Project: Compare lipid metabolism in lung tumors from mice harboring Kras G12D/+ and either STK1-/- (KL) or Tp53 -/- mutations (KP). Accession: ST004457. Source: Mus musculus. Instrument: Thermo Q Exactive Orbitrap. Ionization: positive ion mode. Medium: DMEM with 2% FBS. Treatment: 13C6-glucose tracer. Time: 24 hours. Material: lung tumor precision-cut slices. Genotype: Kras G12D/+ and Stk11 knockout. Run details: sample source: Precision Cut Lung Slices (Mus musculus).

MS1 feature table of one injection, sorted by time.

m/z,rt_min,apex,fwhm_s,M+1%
953.758,14.96,1.5e6,10,80
910.822,14.96,1.1e6,23,-
849.729,14.96,9.5e5,6,64
929.744,14.96,8.9e5,4,-
917.699,14.97,9.9e6,17,70
871.679,14.97,2.4e6,19,60
1780.464,14.97,1.5e6,10,117
994.771,14.97,1.0e6,6,77
832.735,14.98,1.5e6,7,40
642.658,14.98,1.3e6,7,-
738.583,14.98,9.4e5,6,-
1777.514,14.98,1.2e6,8,-
798.696,14.98,1.1e6,9,-
832.706,14.98,9.7e5,6,-
1672.449,14.98,9.0e5,7,-
623.503,14.99,2.1e6,14,48
1775.508,14.99,1.5e6,10,-
951.811,14.99,1.1e6,16,-
706.598,15.00,1.4e6,8,57
1776.512,15.02,1.8e6,9,-
797.663,15.03,6.1e6,16,59
711.615,15.03,1.4e6,7,43
709.608,15.03,1.1e6,7,56
814.641,15.04,1.1e6,13,-
547.472,15.04,1.2e6,12,-
1551.364,15.05,3.3e6,9,110
865.713,15.05,1.8e6,9,-
652.700,15.06,5.7e6,7,-
1529.382,15.06,3.2e6,7,139
709.693,15.06,2.6e6,8,-
679.742,15.06,2.2e6,7,-
1448.305,15.06,2.2e6,7,58
1318.344,15.06,1.3e6,6,-
755.695,15.06,1.1e6,14,-
1455.367,15.06,1.0e6,8,-
676.640,15.06,9.9e5,6,-
664.691,15.07,8.9e6,7,-
646.681,15.07,6.1e6,8,66
669.708,15.07,4.2e6,8,-
660.728,15.07,2.9e6,7,58
641.664,15.07,2.4e6,7,-
813.637,15.07,1.7e6,13,-
849.752,15.07,1.1e6,7,-
648.688,15.08,7.7e6,7,49
658.671,15.08,6.9e6,7,-
642.668,15.08,3.2e6,7,-
684.759,15.08,1.7e6,7,-
663.737,15.08,1.2e6,7,-
666.698,15.09,1.1e7,7,57
670.712,15.09,7.6e6,7,43
662.685,15.09,6.3e6,8,61
644.675,15.09,5.1e6,7,51
660.678,15.09,4.0e6,7,63
658.721,15.09,2.4e6,8,68
1447.301,15.09,2.1e6,8,-
1326.277,15.09,1.6e6,6,78
1425.320,15.09,1.4e6,6,91
710.696,15.09,1.1e6,8,43
689.604,15.09,1.0e6,7,-
686.765,15.09,1.0e6,6,-
1322.265,15.10,9.5e6,6,100
640.661,15.10,5.3e6,7,-
614.624,15.10,4.3e6,8,55
674.725,15.10,3.8e6,6,52
680.745,15.10,3.6e6,7,50
654.707,15.10,3.4e6,8,54
653.704,15.10,2.2e6,7,-
1477.348,15.10,1.3e6,10,-
665.695,15.11,5.5e6,7,-
678.738,15.11,4.1e6,7,-
662.734,15.11,2.7e6,8,-
1338.318,15.11,9.2e5,5,72
659.674,15.11,2.7e6,7,-
664.741,15.11,2.3e6,6,42
643.672,15.11,2.0e6,7,-
608.634,15.12,4.2e6,7,44
688.600,15.12,2.5e6,6,-
612.647,15.12,9.4e5,7,41
610.641,15.13,1.3e6,6,45
1478.352,15.14,1.3e6,10,-
1353.372,15.15,2.7e6,12,-
556.530,15.16,7.7e6,8,37
754.692,15.16,2.0e6,15,-
1468.011,15.16,1.5e6,8,66
1449.981,15.17,1.4e6,6,89
599.504,15.18,2.1e6,8,45
847.698,15.18,2.6e6,12,-
1467.008,15.18,1.9e6,6,-
583.566,15.19,6.9e6,6,37
565.556,15.19,5.6e6,6,39
1350.373,15.19,2.6e6,11,128
620.634,15.19,2.2e6,7,37
1354.371,15.19,2.0e6,10,61
698.642,15.19,1.1e6,6,-
880.776,15.19,1.0e6,14,62
830.664,15.20,1.1e7,7,57
849.705,15.20,1.3e6,10,62
718.635,15.20,1.3e6,15,48
699.647,15.20,8.9e5,7,42
852.646,15.21,1.2e6,7,-
846.695,15.23,5.0e6,12,-
598.577,15.23,1.0e6,6,-
860.807,15.24,2.2e6,19,-
603.535,15.24,1.3e6,20,-
873.694,15.24,1.2e6,12,-
848.702,15.24,9.9e5,10,-
905.780,15.25,2.1e6,16,-
843.687,15.25,9.4e5,10,-
920.311,15.25,9.3e5,6,90
674.608,15.26,2.0e6,15,50
861.810,15.26,1.2e6,18,38
875.744,15.27,1.1e6,7,68
1040.771,15.28,2.4e6,11,73
957.861,15.28,1.1e6,19,-
837.728,15.28,9.3e5,9,-
891.858,15.29,9.2e5,31,-
906.782,15.29,9.0e5,12,-
1004.864,15.30,3.8e6,21,64
978.849,15.30,3.8e6,28,73
904.776,15.30,3.5e6,14,-
910.788,15.30,3.2e6,26,-
953.779,15.30,1.8e6,15,41
986.911,15.30,1.5e6,23,-
964.870,15.30,1.0e6,21,-
960.806,15.30,9.8e5,28,-
921.694,15.31,5.3e6,11,65
847.679,15.31,3.9e6,23,58
909.788,15.31,3.2e6,20,-
904.744,15.31,2.7e6,19,-
810.755,15.31,1.4e6,19,58
863.653,15.31,1.0e6,24,-
1022.818,15.31,1.0e6,15,-
938.672,15.31,9.5e5,9,41
610.576,15.32,1.6e6,6,43
607.566,15.32,1.0e7,7,42
642.603,15.32,6.6e6,7,41
647.459,15.32,1.7e6,7,43
647.559,15.32,1.4e6,7,38
856.739,15.32,1.2e6,11,-
645.613,15.32,1.1e6,6,58
959.804,15.32,1.1e6,24,-
952.776,15.33,2.6e6,13,-
937.668,15.33,1.4e6,9,-
786.415,15.37,1.2e6,7,40
987.915,15.37,1.0e6,21,-
700.681,15.38,1.6e6,13,26
671.632,15.38,1.4e6,7,50
673.641,15.38,1.4e6,5,-
890.854,15.38,1.2e6,51,-
925.762,15.38,1.0e6,12,80
669.626,15.38,1.0e6,6,64
889.763,15.38,9.8e5,18,62
661.599,15.39,5.8e6,6,46
656.583,15.39,5.7e6,6,42
885.811,15.39,5.0e6,22,-
659.594,15.39,4.6e6,9,63
605.548,15.39,4.4e6,6,47
638.664,15.39,1.9e6,7,40
871.679,15.39,1.6e6,13,-
949.716,15.39,1.0e6,10,-
972.714,15.39,9.9e5,30,-
963.684,15.39,1.0e6,10,66
884.807,15.41,7.9e6,23,-
699.678,15.41,2.8e6,16,-
748.697,15.41,1.8e6,27,56
874.718,15.42,2.6e6,13,60
947.710,15.43,3.5e6,11,74
664.660,15.43,2.1e6,6,47
790.695,15.45,1.1e6,9,65
787.746,15.45,3.0e6,12,25
646.650,15.45,1.3e6,6,-
878.760,15.46,2.9e6,19,-
971.710,15.46,1.3e6,28,-
681.579,15.46,1.0e6,7,48
676.624,15.47,8.1e6,7,46
678.655,15.47,1.3e6,7,56
627.535,15.47,1.0e6,25,-
682.761,15.48,7.7e6,7,53
676.741,15.49,6.3e6,7,57
674.642,15.49,4.6e6,7,46
686.774,15.49,4.0e6,7,33
1425.981,15.49,9.7e5,9,-
678.747,15.50,7.3e6,7,60
879.763,15.50,1.9e6,18,-
678.631,15.50,1.0e6,7,-
756.614,15.52,9.9e5,6,71
1426.985,15.52,9.1e5,9,58
828.744,15.52,3.5e6,16,47
716.619,15.52,1.1e6,12,-
573.488,15.52,9.5e5,12,39
668.619,15.53,1.1e6,14,-
946.727,15.54,1.2e6,10,46
761.631,15.54,1.1e6,6,72
1443.008,15.55,1.3e6,9,96
824.682,15.58,3.2e6,21,-
863.744,15.58,1.1e6,8,60
591.571,15.59,1.8e6,8,37
899.701,15.59,1.7e6,11,-
682.689,15.59,9.3e5,4,49
678.676,15.59,5.9e6,6,46
896.753,15.59,4.6e6,14,50
913.668,15.59,2.2e6,10,60
683.602,15.59,1.2e6,7,-
692.634,15.60,6.7e6,17,60
823.679,15.60,5.1e6,25,-
685.608,15.60,2.3e6,6,-
609.582,15.60,1.6e6,9,40
951.812,15.60,1.3e6,15,-
954.761,15.60,1.0e6,10,-
897.694,15.61,7.8e6,16,66
687.615,15.61,4.5e6,6,44
886.787,15.61,2.6e6,18,-
686.612,15.61,1.9e6,6,-
684.605,15.61,1.2e6,7,-
682.598,15.62,3.1e6,6,-
626.608,15.62,2.3e6,9,52
1058.295,15.62,9.6e5,5,-
1054.297,15.63,3.0e6,7,98
781.711,15.63,2.5e6,23,-
978.761,15.63,1.7e6,14,-
646.650,15.65,8.6e6,7,50
974.808,15.65,6.5e6,20,-
887.790,15.65,1.8e6,25,-
953.757,15.65,1.3e6,20,-
780.708,15.66,4.7e6,24,-
742.650,15.66,2.3e6,16,-
977.758,15.66,2.3e6,18,-
782.713,15.66,1.0e6,10,-
728.634,15.67,1.6e6,7,63
623.653,15.68,1.0e6,6,-
1727.508,15.69,1.1e6,10,-
578.523,15.70,1.0e6,23,-
622.650,15.71,1.8e6,6,-
1732.462,15.71,1.1e6,9,87
950.808,15.72,4.3e6,19,-
929.748,15.72,4.1e6,22,-
876.782,15.72,3.4e6,17,-
921.764,15.72,2.8e6,10,-
822.737,15.72,2.6e6,21,-
694.636,15.72,1.6e6,14,-
743.653,15.72,1.2e6,14,-
924.716,15.72,1.2e6,10,37
895.706,15.72,9.9e5,15,56
1783.482,15.72,9.0e5,12,-
996.802,15.73,7.9e6,16,79
893.701,15.73,4.8e6,19,-
933.787,15.73,1.6e6,27,-
697.646,15.73,9.6e5,13,53
577.519,15.73,2.6e6,28,-
732.614,15.73,1.3e6,6,64
1778.527,15.73,9.6e5,8,61
943.716,15.74,3.4e6,23,68
902.781,15.74,3.2e6,16,53
1728.511,15.74,1.1e6,11,72
695.639,15.74,9.0e5,14,-
821.733,15.75,7.9e6,23,-
894.704,15.75,3.0e6,17,-
1019.780,15.75,2.2e6,11,-
964.808,15.75,1.3e6,21,-
839.654,15.75,1.2e6,25,-
879.732,15.76,4.3e6,18,-
914.794,15.76,1.7e6,20,56
751.716,15.76,1.7e6,27,38
934.790,15.76,1.2e6,23,-
802.691,15.76,1.1e6,5,47
823.739,15.76,9.5e5,7,37
930.754,15.77,1.4e6,40,-
599.504,15.78,2.2e6,18,43
856.743,15.78,1.2e6,4,-
1469.023,15.79,1.6e6,8,-
1030.879,15.79,9.3e5,25,-
1021.726,15.80,2.1e6,10,70
601.520,15.80,1.4e6,8,-
1451.997,15.80,1.2e6,8,77
1470.027,15.81,1.3e6,9,64
965.811,15.81,1.1e6,18,-
952.795,15.82,1.9e6,17,-
713.631,15.82,1.7e6,5,-
898.727,15.82,1.1e6,11,-
814.672,15.82,1.0e6,7,-
715.637,15.83,1.8e6,6,36
865.759,15.83,1.0e6,8,62
708.614,15.84,2.8e6,6,44
817.710,15.84,9.8e5,11,-
711.624,15.85,1.7e6,6,70
915.858,15.85,1.1e6,11,-
845.734,15.86,3.3e6,12,40
851.745,15.86,1.4e6,6,50
847.679,15.88,2.9e6,13,-
953.799,15.88,1.3e6,21,-
824.656,15.89,6.6e6,8,58
1032.895,15.89,1.2e6,36,-
939.776,15.89,1.0e6,14,-
750.712,15.90,2.9e6,29,-
714.604,15.90,1.2e6,6,-
780.744,15.91,1.3e6,12,71
744.650,15.92,1.2e6,6,38
1703.508,15.93,9.5e5,5,114
563.540,15.93,1.8e6,24,-
836.808,15.94,7.1e6,29,62
886.822,15.94,7.1e6,24,67
914.854,15.94,1.4e6,23,-
863.743,15.94,9.9e5,12,-
839.745,15.95,9.6e5,5,36
509.493,15.96,1.8e6,17,-
963.684,15.96,1.4e6,19,-
948.713,15.97,3.1e6,21,-
859.714,15.97,2.8e6,17,-
720.650,15.97,1.8e6,9,56
841.762,15.97,9.8e5,10,-
900.713,15.97,9.6e5,8,-
947.710,16.00,4.5e6,21,-
838.814,16.00,1.3e6,27,-
949.716,16.00,1.4e6,18,-
863.789,16.00,1.1e6,5,-
896.755,16.01,7.0e6,16,-
945.763,16.01,5.9e6,21,-
860.717,16.03,1.7e6,14,41
1679.508,16.04,6.5e6,14,-
897.757,16.04,3.0e6,14,-
1682.517,16.04,2.1e6,15,-
871.706,16.04,1.7e6,17,-
837.733,16.05,2.0e6,13,56
852.782,16.06,6.1e6,18,-
1686.468,16.06,2.1e6,15,-
879.784,16.07,3.1e6,19,-
793.613,16.07,1.1e6,8,-
1681.515,16.07,4.1e6,14,-
537.524,16.07,1.4e6,30,-
967.758,16.07,1.2e6,9,-
729.637,16.07,1.2e6,6,28
819.779,16.07,9.7e5,8,-
890.792,16.08,2.8e6,19,58
912.766,16.08,1.1e6,4,43
551.504,16.09,5.8e6,22,-
666.676,16.09,2.8e6,7,53
862.786,16.09,1.7e6,18,-
856.737,16.10,2.8e6,19,-
889.669,16.10,2.2e6,16,-
728.634,16.10,2.0e6,6,-
1687.472,16.11,1.1e6,13,-
873.694,16.12,8.5e6,16,69
727.566,16.12,8.1e6,7,62
869.700,16.12,7.9e6,19,55
878.780,16.12,5.2e6,19,-
699.596,16.12,2.9e6,7,58
716.619,16.12,1.6e6,11,-
860.769,16.12,1.5e6,15,-
853.785,16.12,1.2e6,15,-
749.548,16.12,1.0e6,7,-
1680.511,16.13,7.9e6,15,-
1684.463,16.13,3.8e6,14,117
920.828,16.13,1.0e6,18,-
577.509,16.13,1.0e6,10,-
1705.435,16.13,9.5e5,13,-
1699.477,16.14,9.0e5,7,103
890.671,16.14,1.4e6,15,-
837.775,16.15,1.1e6,20,-
552.507,16.16,2.1e6,19,-
927.811,16.16,8.9e5,12,-
830.724,16.18,5.8e6,14,-
832.731,16.18,1.1e6,9,-
839.745,16.19,1.7e6,6,-
810.755,16.19,1.5e6,13,-
1704.432,16.19,9.1e5,14,-
717.622,16.20,9.7e5,11,-
928.775,16.21,9.9e6,15,-
909.787,16.21,2.2e6,19,-
836.772,16.21,2.0e6,20,-
831.727,16.21,3.5e6,13,-
891.776,16.21,1.3e6,7,-
955.759,16.22,1.6e6,13,-
911.825,16.23,6.7e6,28,37
933.731,16.23,9.7e5,8,-
929.778,16.24,6.5e6,14,30
936.801,16.24,1.2e6,8,-
565.555,16.24,9.9e5,11,43
1042.786,16.25,2.1e6,12,72
910.822,16.26,1.1e7,27,-
664.679,16.26,1.1e6,6,-
686.703,16.26,9.7e5,6,-
553.498,16.27,1.4e6,7,-
682.689,16.27,1.3e6,6,52
666.686,16.27,9.3e5,6,-
700.658,16.28,1.2e6,8,42
1022.780,16.28,9.0e5,6,76
570.524,16.29,3.4e6,6,50
640.679,16.29,2.2e6,7,-
642.685,16.29,1.8e6,7,44
622.649,16.29,1.4e6,8,-
881.742,16.30,2.7e6,24,-
1013.699,16.31,1.9e6,13,74
960.775,16.32,9.0e5,12,72
923.710,16.33,9.4e6,29,62
997.725,16.33,8.9e6,13,76
915.776,16.33,1.8e6,36,60
940.687,16.33,1.5e6,10,38
641.682,16.33,1.2e6,7,-
911.791,16.34,2.1e6,18,-
1051.914,16.34,1.4e6,12,61
